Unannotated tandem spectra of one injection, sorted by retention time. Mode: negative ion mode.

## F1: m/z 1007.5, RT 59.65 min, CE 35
mz,intensity
503.2,4
523.5,5
552.5,6
553.5,100
866.6,8
924.3,4
958.4,3
989.3,8

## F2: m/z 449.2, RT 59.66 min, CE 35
mz,intensity
183.1,11
293.2,79
295.3,9
309.2,3
321.2,5
337.3,3
357.4,13
375.2,15
383.4,21
430.4,19
431.3,100

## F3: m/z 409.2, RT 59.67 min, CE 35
mz,intensity
171.2,4
328.4,4
329.3,100
391.4,4

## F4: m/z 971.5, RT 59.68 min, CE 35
mz,intensity
469.4,6
487.4,6
527.4,4
555.5,14
556.5,6
601.5,10
602.5,4
617.5,4
645.5,41
646.5,21
763.5,8
764.5,4
909.5,100
910.6,65
927.5,10
928.5,6
953.5,24
954.6,13

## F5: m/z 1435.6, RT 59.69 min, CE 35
mz,intensity
877.5,23
919.4,19
1025.6,15
1043.5,10
1075.4,13
1093.5,14
1169.7,22
1187.6,37
1205.4,31
1211.6,11
1229.5,32
1247.5,53
1273.5,19
1289.4,42
1331.7,11
1375.5,35
1393.5,100
1417.4,21

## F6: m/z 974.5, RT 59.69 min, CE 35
mz,intensity
459.6,6
556.5,16
557.6,21
574.4,8
601.8,7
629.4,6
645.4,14
646.6,21
647.5,29
648.4,7
827.1,6
910.0,6
910.7,7
911.6,100
912.6,85
929.7,12
955.4,20
956.7,29

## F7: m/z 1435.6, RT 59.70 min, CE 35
mz,intensity
877.5,35
919.3,27
1075.4,29
1093.6,21
1151.5,11
1169.5,21
1187.5,39
1205.6,31
1229.5,44
1247.5,63
1248.6,17
1273.5,15
1289.5,44
1375.5,30
1393.6,100
1394.7,25
1417.5,37
1418.5,13

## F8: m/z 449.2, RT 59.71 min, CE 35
mz,intensity
183.1,9
293.2,68
295.3,6
309.3,3
321.2,6
357.3,12
375.2,15
383.4,27
413.3,3
430.4,12
431.3,100

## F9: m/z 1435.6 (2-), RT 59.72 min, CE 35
mz,intensity
877.5,28
919.3,18
1025.4,18
1043.5,14
1075.2,16
1093.5,15
1169.5,26
1187.6,53
1205.5,27
1229.6,50
1247.5,85
1271.6,12
1273.6,14
1289.6,44
1331.4,11
1375.5,36
1393.5,100
1417.5,25

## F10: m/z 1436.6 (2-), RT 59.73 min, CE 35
mz,intensity
877.5,29
919.3,18
923.5,14
1075.3,19
1093.5,24
1169.4,30
1187.5,38
1205.6,28
1229.5,32
1247.5,66
1248.4,15
1289.4,41
1331.7,16
1375.6,33
1393.5,100
1394.6,35
1417.4,33
1418.5,14

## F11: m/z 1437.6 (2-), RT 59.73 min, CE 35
mz,intensity
878.5,21
920.3,14
1076.4,16
1170.6,15
1187.6,18
1188.5,43
1206.5,19
1230.5,31
1231.6,15
1247.6,19
1248.5,62
1290.4,50
1332.5,16
1376.6,23
1394.0,37
1394.7,100
1395.6,38
1418.5,38

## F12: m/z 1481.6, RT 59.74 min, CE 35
mz,intensity
1214.6,14
1266.7,4
1396.0,5
1410.1,11
1421.3,7
1438.9,6
1444.5,4
1450.5,35
1460.7,100
1461.7,68
1463.7,8

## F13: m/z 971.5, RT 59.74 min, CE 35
mz,intensity
488.3,3
555.5,4
556.6,10
557.5,7
602.6,13
618.6,5
645.5,13
646.5,38
647.5,16
764.6,7
826.4,6
909.5,5
910.6,100
911.6,60
928.5,8
929.6,4
954.5,26
955.6,16

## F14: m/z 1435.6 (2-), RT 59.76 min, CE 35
mz,intensity
791.3,7
877.5,20
919.3,12
1025.5,7
1043.5,12
1075.2,14
1093.5,14
1169.5,23
1187.6,32
1205.7,23
1229.4,34
1247.6,67
1273.5,15
1289.6,40
1331.6,12
1375.5,33
1393.5,100
1417.5,39

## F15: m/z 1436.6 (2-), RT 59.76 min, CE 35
mz,intensity
877.5,41
923.7,19
1043.4,17
1169.4,21
1187.8,29
1188.7,25
1205.5,27
1229.5,43
1247.6,54
1248.4,45
1289.5,45
1290.4,30
1332.6,17
1375.5,31
1376.7,25
1393.6,100
1394.7,77
1417.5,39

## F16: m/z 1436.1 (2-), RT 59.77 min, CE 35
mz,intensity
877.5,23
919.2,13
923.4,11
961.4,14
1043.5,11
1075.5,17
1093.5,14
1169.5,25
1187.5,38
1205.6,37
1229.5,41
1247.4,72
1273.6,16
1289.5,34
1331.6,12
1375.5,19
1393.5,100
1417.4,19

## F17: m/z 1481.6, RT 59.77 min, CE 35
mz,intensity
523.2,5
1016.6,5
1094.6,5
1230.6,8
1256.5,10
1375.2,9
1421.0,11
1460.6,100
1461.6,64
1463.7,6

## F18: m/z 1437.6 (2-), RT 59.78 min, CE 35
mz,intensity
877.5,8
878.6,10
1094.4,9
1188.6,10
1189.6,7
1206.5,9
1230.4,10
1231.6,7
1247.5,7
1248.5,25
1249.6,9
1290.5,13
1376.5,15
1393.5,11
1394.6,34
1395.5,21
1418.5,9
1994.3,100

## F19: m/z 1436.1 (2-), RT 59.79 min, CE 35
mz,intensity
877.5,37
919.4,17
923.4,21
1043.7,12
1075.2,21
1093.6,33
1169.4,28
1187.7,68
1205.7,31
1229.5,39
1247.5,66
1273.6,24
1289.4,35
1331.4,16
1375.5,44
1393.0,10
1393.6,100
1417.4,36

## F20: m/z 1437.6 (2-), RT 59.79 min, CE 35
mz,intensity
878.5,23
920.3,15
1094.3,14
1170.6,21
1188.6,42
1205.6,17
1206.6,29
1229.5,20
1230.5,44
1247.6,15
1248.6,63
1274.6,24
1290.6,44
1376.6,30
1393.6,28
1394.6,100
1395.6,35
1418.4,33

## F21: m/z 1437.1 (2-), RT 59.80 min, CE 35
mz,intensity
877.5,19
1170.4,19
1188.6,45
1206.6,25
1229.4,33
1230.5,34
1247.5,36
1248.5,46
1289.4,19
1290.4,30
1375.6,16
1376.7,17
1393.6,47
1394.6,100
1418.5,28
1478.0,18
1949.6,79
1984.8,65

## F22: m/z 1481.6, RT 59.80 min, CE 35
mz,intensity
544.4,23
1239.8,54
1298.9,39
1318.7,23
1387.6,19
1460.9,100
1461.7,60
1463.6,21

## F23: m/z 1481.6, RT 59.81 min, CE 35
mz,intensity
1192.1,31
1320.8,27
1421.4,16
1459.9,100
1461.4,53
1462.4,39

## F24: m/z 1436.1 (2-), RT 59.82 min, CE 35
mz,intensity
877.5,22
919.3,16
923.6,15
1043.4,9
1075.2,28
1093.6,14
1151.5,10
1169.5,21
1187.6,36
1205.6,33
1229.5,24
1247.5,63
1273.6,12
1289.4,30
1331.4,11
1375.6,26
1393.6,100
1417.5,33

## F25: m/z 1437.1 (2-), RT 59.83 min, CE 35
mz,intensity
877.6,29
1026.7,18
1093.5,26
1094.5,19
1170.5,19
1187.5,24
1188.6,24
1206.6,33
1230.5,37
1247.5,52
1248.6,59
1274.6,19
1290.5,41
1332.5,17
1376.6,21
1393.6,57
1394.6,100
1417.8,23

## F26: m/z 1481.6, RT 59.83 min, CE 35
mz,intensity
1136.9,67
1377.7,19
1392.5,37
1426.1,22
1435.7,21
1440.2,100
1451.9,65
1461.9,87
1462.7,46

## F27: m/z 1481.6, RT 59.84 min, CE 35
mz,intensity
441.9,39
751.9,20
1202.6,100
1462.6,68
1463.9,20

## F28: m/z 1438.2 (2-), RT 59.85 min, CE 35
mz,intensity
1095.6,16
1171.5,21
1189.5,27
1206.8,22
1207.7,22
1230.5,18
1231.5,32
1248.5,38
1249.6,44
1275.5,23
1291.0,37
1291.6,16
1377.6,27
1394.6,44
1395.5,100
1396.6,16
1419.4,27
1996.7,31

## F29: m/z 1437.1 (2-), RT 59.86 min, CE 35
mz,intensity
877.5,22
1094.5,20
1170.7,20
1187.5,20
1188.6,43
1206.6,37
1229.5,23
1230.6,35
1247.5,36
1248.6,75
1274.6,22
1289.4,28
1290.4,27
1332.4,19
1376.6,26
1393.5,56
1394.6,100
1418.6,29

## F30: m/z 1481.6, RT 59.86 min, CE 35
mz,intensity
1076.6,100
1439.5,39
1459.9,50
1461.5,58
1462.7,63

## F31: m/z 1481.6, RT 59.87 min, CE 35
mz,intensity
867.6,100
1300.8,75
1423.9,38
1441.7,66
1462.8,27
1463.8,18

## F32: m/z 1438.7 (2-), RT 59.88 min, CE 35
mz,intensity
1094.3,12
1171.5,16
1188.7,25
1189.7,26
1207.4,16
1208.6,23
1231.6,36
1248.6,20
1249.5,54
1274.9,11
1290.9,19
1291.5,33
1292.6,12
1377.5,23
1378.6,14
1395.6,100
1396.8,34
1419.6,35

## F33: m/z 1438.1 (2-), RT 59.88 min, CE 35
mz,intensity
1171.4,10
1189.5,25
1207.6,15
1230.5,11
1231.4,17
1247.6,12
1248.6,20
1249.5,19
1275.6,10
1290.5,10
1291.6,13
1377.6,17
1393.6,16
1394.6,29
1395.6,46
1396.6,10
1419.6,16
1998.6,100

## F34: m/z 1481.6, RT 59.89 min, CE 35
mz,intensity
1315.0,23
1405.4,18
1423.1,100
1463.7,59

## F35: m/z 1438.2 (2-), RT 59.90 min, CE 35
mz,intensity
878.5,25
1188.5,40
1189.5,43
1206.5,26
1207.4,35
1230.5,26
1231.4,39
1247.6,23
1248.6,54
1249.6,74
1290.4,27
1291.4,34
1393.4,28
1394.6,69
1395.6,100
1396.6,27
1418.6,27
1419.6,33

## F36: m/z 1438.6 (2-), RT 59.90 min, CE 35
mz,intensity
879.6,16
920.7,14
1077.4,25
1171.5,24
1188.9,17
1189.6,21
1190.5,17
1207.6,15
1231.6,32
1249.6,57
1250.5,22
1273.4,13
1291.4,34
1377.5,29
1394.8,22
1395.6,100
1396.7,33
1419.5,28

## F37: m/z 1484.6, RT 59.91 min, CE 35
mz,intensity
548.3,18
839.9,7
1002.5,19
1073.0,26
1104.6,16
1206.4,25
1312.5,10
1334.5,17
1358.6,17
1364.4,9
1382.3,23
1424.7,100
1442.6,45
1466.9,9

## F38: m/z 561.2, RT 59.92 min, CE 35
mz,intensity
288.1,17
311.6,20
444.4,9
464.5,33
471.4,14
499.3,15
500.4,10
508.5,100
509.3,50
510.5,13
515.6,14
516.3,16
519.7,8
525.2,38
542.3,7
543.5,51
551.5,27
561.2,40

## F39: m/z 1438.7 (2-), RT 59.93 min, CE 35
mz,intensity
879.5,17
1077.3,15
1095.5,15
1189.5,23
1206.8,18
1207.5,23
1208.6,17
1231.5,17
1248.7,17
1249.6,45
1250.5,20
1291.5,40
1292.6,15
1377.6,20
1394.9,28
1395.6,100
1396.5,31
1419.6,27

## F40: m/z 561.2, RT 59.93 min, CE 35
mz,intensity
258.3,31
318.3,24
329.6,17
332.4,100
405.2,64
451.4,18
480.4,58
481.3,21
488.7,18
498.4,35
501.6,68
508.6,43
516.2,55
517.6,21
526.1,31
529.1,32
543.1,38
543.7,23

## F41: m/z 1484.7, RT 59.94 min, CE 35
mz,intensity
563.4,11
673.9,25
956.2,21
968.6,6
1058.2,9
1071.0,20
1160.5,23
1202.7,36
1249.0,9
1258.8,4
1322.4,5
1400.6,21
1424.3,100
1442.6,14

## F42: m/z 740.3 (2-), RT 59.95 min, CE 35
mz,intensity
371.1,38
377.0,67
553.3,27
624.6,61
663.4,51
667.5,82
691.2,80
695.6,55
696.5,100
697.3,26
722.8,16
730.9,21
826.8,65
981.4,88
1254.6,78

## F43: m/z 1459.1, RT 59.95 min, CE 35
mz,intensity
523.2,8
803.6,15
1063.6,10
1121.2,26
1135.7,15
1221.8,6
1283.8,7
1295.2,3
1297.6,100
1298.2,6
1339.4,23
1343.9,8
1357.5,5
1397.2,8
1399.2,42
1399.8,16
1416.5,18
1417.6,6

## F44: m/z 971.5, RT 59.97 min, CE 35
mz,intensity
451.5,36
471.5,26
487.4,10
541.7,8
555.8,6
581.1,17
611.5,42
645.1,8
645.8,21
663.4,20
707.7,24
765.7,45
809.5,60
895.4,6
909.5,100
911.1,7
927.5,23
953.7,71

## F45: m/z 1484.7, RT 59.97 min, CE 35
mz,intensity
858.3,13
960.4,25
998.4,100
1077.4,13
1114.5,12
1200.8,16
1212.9,40
1260.0,34
1278.6,7
1322.4,15
1325.0,8
1380.2,6
1424.3,34
1441.9,23
1442.7,16

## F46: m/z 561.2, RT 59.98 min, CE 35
mz,intensity
185.2,7
247.0,7
399.6,6
431.2,5
472.1,11
489.6,5
494.9,3
508.4,100
514.3,3
517.6,18
525.5,30
542.2,11
543.2,9
544.2,18
546.3,14

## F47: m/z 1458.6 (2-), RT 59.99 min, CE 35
mz,intensity
1047.6,22
1116.5,71
1296.4,16
1297.4,45
1334.3,69
1354.3,16
1386.4,100
1397.1,35
1399.7,40
1437.9,17
1815.2,22
1926.3,14
1966.8,19
1978.2,27
1982.2,75
1987.9,77
1992.5,26
1996.5,19

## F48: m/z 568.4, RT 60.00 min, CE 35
mz,intensity
508.4,100

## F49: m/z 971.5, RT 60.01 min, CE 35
mz,intensity
471.4,15
487.6,22
539.5,73
555.5,19
569.4,7
585.3,7
611.4,41
627.3,21
629.5,12
645.5,27
763.7,29
780.7,12
809.8,7
825.5,11
909.6,100
927.6,36
953.5,42

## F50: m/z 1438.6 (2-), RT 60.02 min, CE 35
mz,intensity
878.5,11
921.6,12
1077.5,11
1171.0,14
1171.7,18
1189.6,28
1207.6,22
1230.8,12
1231.6,18
1249.5,48
1275.7,12
1291.5,33
1377.0,12
1377.8,18
1394.5,16
1395.5,100
1396.5,18
1419.5,33

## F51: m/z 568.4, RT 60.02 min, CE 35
mz,intensity
508.4,100

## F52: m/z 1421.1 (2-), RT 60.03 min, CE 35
mz,intensity
876.2,7
1240.7,12
1309.8,9
1345.7,16
1376.5,6
1378.4,9
1379.6,25
1394.8,22
1402.6,7
1405.8,100
1406.6,43
1436.9,7
1472.5,11
1846.9,6
1959.7,6
1968.5,87
1995.0,11
1998.7,18

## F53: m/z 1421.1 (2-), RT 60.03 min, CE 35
mz,intensity
781.8,5
1068.4,11
1188.8,9
1232.4,9
1256.0,9
1259.5,9
1301.5,7
1359.6,8
1363.6,29
1378.5,10
1393.6,19
1402.8,11
1405.6,100
1477.4,16
1813.5,6
1820.4,7
1982.9,19
1985.5,9

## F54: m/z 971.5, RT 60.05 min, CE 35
mz,intensity
471.7,10
479.6,7
483.1,7
539.7,38
601.5,17
611.5,8
627.2,11
629.4,18
645.5,12
647.5,27
688.5,8
763.5,23
791.4,10
809.3,22
825.5,7
909.6,100
927.6,17
953.7,21

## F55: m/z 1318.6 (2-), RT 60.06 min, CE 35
mz,intensity
1159.5,7
1201.5,100
1393.4,3
1435.5,89
1477.5,5
1983.6,18

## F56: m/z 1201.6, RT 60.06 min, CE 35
mz,intensity
719.6,6
749.5,8
763.5,5
851.4,5
863.6,4
871.7,12
907.5,6
923.4,6
925.6,15
949.2,5
967.5,47
995.6,21
1009.6,12
1013.5,17
1051.6,18
1117.5,7
1141.7,36
1159.5,100

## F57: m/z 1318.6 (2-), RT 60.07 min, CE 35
mz,intensity
891.6,6
1199.8,7
1200.4,10
1201.5,73
1257.1,67
1272.8,23
1300.6,10
1319.0,16
1435.7,47
1870.0,8
1910.1,7
1946.3,6
1947.0,7
1969.0,35
1973.9,19
1976.3,100
1991.9,40
1995.1,16

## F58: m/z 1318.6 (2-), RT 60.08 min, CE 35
mz,intensity
1159.6,6
1160.6,3
1201.6,100
1202.5,62
1393.6,4
1435.6,93
1436.7,56
1477.5,5
1478.5,4

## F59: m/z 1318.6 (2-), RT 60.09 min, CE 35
mz,intensity
1159.5,8
1201.6,100
1393.6,4
1435.6,88

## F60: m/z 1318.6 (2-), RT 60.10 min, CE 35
mz,intensity
1159.6,5
1160.6,4
1201.6,100
1202.7,75
1393.4,4
1394.6,4
1435.5,81
1436.6,74
1477.5,4
1478.7,4

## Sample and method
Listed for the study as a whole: food metagenome, blank sample
Acquired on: LTQ-FT (Thermo Fisher Scientific)
Run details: food: Pork hum; organism: food metagenome
Title: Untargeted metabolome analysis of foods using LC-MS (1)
